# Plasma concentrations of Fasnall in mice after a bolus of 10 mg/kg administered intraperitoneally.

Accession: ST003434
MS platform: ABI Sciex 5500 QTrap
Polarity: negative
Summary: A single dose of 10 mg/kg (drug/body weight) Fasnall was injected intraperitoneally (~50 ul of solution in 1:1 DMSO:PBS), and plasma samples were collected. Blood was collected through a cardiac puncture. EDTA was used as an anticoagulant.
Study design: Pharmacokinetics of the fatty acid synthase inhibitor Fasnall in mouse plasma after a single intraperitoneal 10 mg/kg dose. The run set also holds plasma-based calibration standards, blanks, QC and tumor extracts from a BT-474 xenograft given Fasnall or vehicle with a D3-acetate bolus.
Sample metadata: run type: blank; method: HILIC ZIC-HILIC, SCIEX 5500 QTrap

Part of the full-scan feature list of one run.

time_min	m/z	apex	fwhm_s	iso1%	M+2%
1.31	255.230	3.1e4	54	-	-
1.34	227.202	3.9e3	23	-	-
1.36	253.217	5.5e3	13	-	-
1.44	269.249	2.8e3	23	-	-
1.47	143.108	7.0e4	11	-	-
2.80	44.998	1.8e6	121	-	-
2.83	73.030	2.0e5	10	-	-
2.83	88.052	3.0e4	10	-	-
2.86	87.009	1.3e5	8	-	-
2.86	71.014	1.1e3	8	-	-
3.06	59.015	7.7e4	75	-	-
3.10	59.014	5.9e5	75	-	-
4.90	78.960	2.6e2	6	-	-
5.22	78.960	5.2e1	11	-	-
5.82	78.960	1.8e2	14	-	-
6.06	99.009	2.7e3	17	-	-
6.31	102.056	3.7e3	7	-	-
6.40	88.040	1.0e3	10	-	-
6.59	120.012	1.6e4	32	-	-
6.62	128.035	3.1e2	13	-	-
6.91	120.012	9.5e3	14	-	-
7.08	71.014	3.7e3	7	-	-
7.23	87.009	2.0e3	48	-	-
7.26	120.012	1.9e4	7	-	-
7.35	88.040	8.8e2	39	-	-
7.38	120.012	1.4e4	7	-	-
7.44	120.012	1.7e4	29	-	-
7.53	71.014	7.2e3	12	-	-
7.60	120.012	7.9e3	8	-	-
8.00	73.033	6.2e3	159	-	-
8.28	99.009	1.9e3	10	-	-
8.44	71.014	4.1e3	19	-	-
8.55	115.004	1.8e4	78	-	-
9.53	111.009	1.2e4	60	-	-
9.53	173.009	6.1e3	63	-	-
